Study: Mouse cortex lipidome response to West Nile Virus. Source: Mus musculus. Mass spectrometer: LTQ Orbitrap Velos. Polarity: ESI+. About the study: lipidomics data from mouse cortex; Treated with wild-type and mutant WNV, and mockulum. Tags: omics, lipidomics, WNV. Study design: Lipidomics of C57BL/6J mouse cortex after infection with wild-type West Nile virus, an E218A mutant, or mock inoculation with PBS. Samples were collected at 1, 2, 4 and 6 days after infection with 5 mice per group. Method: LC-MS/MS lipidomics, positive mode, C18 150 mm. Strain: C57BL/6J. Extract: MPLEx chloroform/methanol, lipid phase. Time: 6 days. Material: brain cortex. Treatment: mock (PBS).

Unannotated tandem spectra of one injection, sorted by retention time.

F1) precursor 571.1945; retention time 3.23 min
mass=122.9661, height=92.3
mass=328.1720, height=5.8
mass=449.1948, height=5.3
mass=525.4845, height=17.5
mass=526.3429, height=9.8
mass=535.4256, height=10.9
mass=552.4915, height=14.1
mass=553.3695, height=100.0
mass=554.3995, height=21.6
mass=562.9984, height=6.4

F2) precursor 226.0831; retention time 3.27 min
mass=184.6222, height=19.7
mass=191.3903, height=4.2
mass=198.1466, height=10.3
mass=209.1064, height=100.0

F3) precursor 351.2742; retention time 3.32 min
mass=104.9922, height=15.1
mass=186.9948, height=14.9
mass=194.1143, height=0.7
mass=202.9912, height=3.2
mass=268.9976, height=0.7
mass=334.2471, height=1.8
mass=351.2746, height=100.0

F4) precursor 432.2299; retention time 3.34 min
mass=98.9839, height=9.4
mass=104.9920, height=39.6
mass=186.9947, height=75.6
mass=210.9498, height=2.7
mass=221.1097, height=4.4
mass=268.9973, height=13.7
mass=415.2508, height=4.3
mass=432.2302, height=100.0

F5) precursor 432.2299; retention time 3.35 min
mass=268.9451, height=100.0
mass=350.9834, height=9.4

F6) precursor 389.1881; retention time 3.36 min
mass=221.1697, height=2.8
mass=222.0597, height=2.6
mass=224.9679, height=3.7
mass=241.0741, height=8.9
mass=253.0370, height=2.4
mass=268.9523, height=62.6
mass=307.0524, height=12.9
mass=369.9913, height=2.1
mass=375.1770, height=3.2
mass=389.1858, height=100.0

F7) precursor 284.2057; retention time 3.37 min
mass=116.0855, height=7.1
mass=152.0614, height=21.4
mass=177.1887, height=5.3
mass=178.2144, height=5.8
mass=202.9333, height=100.0
mass=224.0890, height=6.0
mass=239.1799, height=44.8
mass=248.2468, height=30.2
mass=252.1699, height=47.2
mass=266.2055, height=36.1

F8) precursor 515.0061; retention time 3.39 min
mass=104.9921, height=38.5
mass=186.9949, height=100.0
mass=268.9978, height=51.8

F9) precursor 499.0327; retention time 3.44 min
mass=387.0232, height=14.5
mass=416.9413, height=48.9
mass=438.7842, height=19.5
mass=441.0515, height=20.3
mass=441.6877, height=17.0
mass=454.8712, height=100.0
mass=456.1135, height=22.3
mass=481.4150, height=39.9
mass=482.2735, height=32.7
mass=490.3031, height=15.4

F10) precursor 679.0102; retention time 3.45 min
mass=494.2956, height=38.8
mass=542.8242, height=32.4
mass=613.7296, height=30.3
mass=616.9597, height=37.1
mass=621.0114, height=28.8
mass=632.5813, height=29.5
mass=634.8849, height=63.7
mass=635.6880, height=31.2
mass=661.0268, height=100.0
mass=661.6468, height=48.6

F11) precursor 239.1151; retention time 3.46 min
mass=89.0074, height=19.6
mass=133.0446, height=100.0
mass=151.1019, height=7.7
mass=157.1260, height=3.5
mass=163.0859, height=6.4
mass=177.0293, height=62.8
mass=193.0475, height=3.3
mass=195.0034, height=7.2
mass=221.0962, height=56.4
mass=222.2165, height=5.1

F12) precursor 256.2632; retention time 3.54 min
mass=147.0980, height=13.4
mass=159.0473, height=14.6
mass=200.0956, height=16.6
mass=202.2481, height=13.7
mass=211.1029, height=35.5
mass=214.2118, height=23.4
mass=220.2236, height=26.9
mass=221.0588, height=24.2
mass=238.1770, height=100.0
mass=239.1971, height=93.7

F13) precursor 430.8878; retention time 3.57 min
mass=208.9170, height=10.3
mass=210.9670, height=4.8
mass=318.9138, height=47.1
mass=320.9071, height=100.0

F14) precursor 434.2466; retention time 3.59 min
mass=98.9840, height=100.0
mass=208.9526, height=10.1
mass=210.9496, height=24.7
mass=212.9465, height=8.1
mass=322.9157, height=3.5
mass=434.2458, height=13.3

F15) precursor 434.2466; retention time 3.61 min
mass=208.9084, height=3.9
mass=210.9332, height=10.8
mass=212.9029, height=4.5
mass=319.8930, height=3.8
mass=321.0065, height=46.4
mass=321.9977, height=21.6
mass=322.8842, height=100.0
mass=323.9121, height=20.2
mass=324.8439, height=37.1
mass=415.9208, height=8.4

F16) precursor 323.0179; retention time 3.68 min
mass=99.0484, height=17.8
mass=111.1139, height=15.0
mass=210.9293, height=70.8
mass=212.9802, height=36.7
mass=234.2380, height=10.5
mass=244.9282, height=10.1
mass=260.2589, height=9.6
mass=294.0574, height=11.2
mass=305.0663, height=100.0
mass=306.2249, height=9.9

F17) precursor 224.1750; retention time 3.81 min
mass=164.1546, height=6.4
mass=166.1248, height=8.6
mass=178.1775, height=7.8
mass=178.9199, height=8.4
mass=181.0554, height=9.5
mass=196.2286, height=24.2
mass=197.0086, height=8.5
mass=206.1698, height=13.8
mass=207.0551, height=100.0
mass=208.0204, height=8.7

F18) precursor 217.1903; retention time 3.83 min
mass=155.0461, height=4.5
mass=172.0450, height=100.0
mass=172.8937, height=3.7
mass=183.1022, height=4.9
mass=189.0864, height=3.3
mass=199.0720, height=24.6
mass=200.0653, height=19.8

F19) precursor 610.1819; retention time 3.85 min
mass=149.0445, height=16.8
mass=221.0838, height=25.5
mass=239.0943, height=12.1
mass=281.0503, height=12.1
mass=285.0088, height=32.9
mass=299.0610, height=18.6
mass=344.9739, height=5.7
mass=355.0691, height=100.0
mass=400.9839, height=8.0
mass=415.0343, height=8.6

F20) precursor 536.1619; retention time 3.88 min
mass=149.0445, height=67.1
mass=167.0549, height=21.6
mass=221.0840, height=12.2
mass=221.1104, height=10.4
mass=225.0422, height=8.4
mass=281.0503, height=70.8
mass=299.0609, height=100.0
mass=344.9753, height=36.1
mass=359.0275, height=13.2
mass=415.0345, height=15.1

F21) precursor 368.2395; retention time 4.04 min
mass=210.0867, height=8.7
mass=284.1504, height=10.7
mass=305.1069, height=28.1
mass=310.1641, height=9.8
mass=323.1658, height=13.1
mass=332.3768, height=9.5
mass=333.2696, height=11.8
mass=336.2011, height=15.5
mass=350.2659, height=100.0
mass=351.1714, height=52.7

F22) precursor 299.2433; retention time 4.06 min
mass=136.0621, height=39.8
mass=169.1017, height=33.8
mass=215.1417, height=32.2
mass=235.1434, height=53.9
mass=249.1959, height=33.9
mass=267.2059, height=56.1
mass=271.2061, height=46.3
mass=281.1885, height=100.0
mass=281.2210, height=55.5
mass=282.2056, height=95.5

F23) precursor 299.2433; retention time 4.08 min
mass=199.1342, height=14.3
mass=201.0271, height=9.6
mass=215.1585, height=11.9
mass=239.0043, height=16.2
mass=241.1711, height=100.0
mass=254.3011, height=12.7
mass=267.1892, height=39.7
mass=271.1218, height=9.9
mass=281.2665, height=69.8
mass=282.1891, height=44.9

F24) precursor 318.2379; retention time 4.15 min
mass=202.2008, height=12.3
mass=208.9385, height=60.5
mass=221.0472, height=16.6
mass=238.1411, height=10.3
mass=257.0663, height=11.3
mass=268.1503, height=11.0
mass=273.1344, height=35.5
mass=300.1906, height=100.0
mass=301.1487, height=48.3
mass=308.8349, height=10.2

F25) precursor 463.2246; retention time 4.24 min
mass=221.1104, height=9.2
mass=222.1138, height=2.6
mass=225.1111, height=0.6
mass=445.2146, height=2.8
mass=446.2177, height=4.4
mass=463.2253, height=100.0

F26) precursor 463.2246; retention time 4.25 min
mass=221.1632, height=7.1
mass=222.1457, height=3.4
mass=275.1500, height=3.8
mass=410.3955, height=3.1
mass=419.4034, height=7.4
mass=428.2126, height=11.2
mass=445.2444, height=15.5
mass=446.2888, height=100.0
mass=447.1906, height=13.1

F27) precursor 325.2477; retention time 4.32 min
mass=255.1157, height=10.1
mass=262.2008, height=3.9
mass=272.1726, height=23.9
mass=273.1288, height=16.8
mass=290.1875, height=100.0
mass=291.2578, height=10.8
mass=307.1906, height=33.1
mass=308.1785, height=71.4

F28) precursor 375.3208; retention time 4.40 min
mass=172.0926, height=100.0
mass=212.1057, height=22.9
mass=216.1634, height=6.2
mass=257.1645, height=5.9
mass=294.1937, height=63.6
mass=305.3080, height=7.2
mass=312.1969, height=62.6
mass=330.2213, height=10.3
mass=339.2947, height=7.7
mass=357.3372, height=20.1

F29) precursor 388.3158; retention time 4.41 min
mass=96.0802, height=4.7
mass=98.0961, height=3.6
mass=102.9260, height=3.3
mass=108.0807, height=3.2
mass=138.1273, height=100.0
mass=139.1302, height=4.3
mass=221.1098, height=56.6
mass=352.2418, height=7.8
mass=370.0622, height=5.8
mass=371.1803, height=3.8

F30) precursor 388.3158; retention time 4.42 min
mass=188.1212, height=3.7
mass=221.1522, height=10.3
mass=294.3432, height=5.6
mass=312.3095, height=21.7
mass=325.2119, height=9.1
mass=330.3474, height=100.0
mass=343.2229, height=18.7
mass=352.3764, height=10.6
mass=370.2272, height=25.5
mass=371.2745, height=8.0
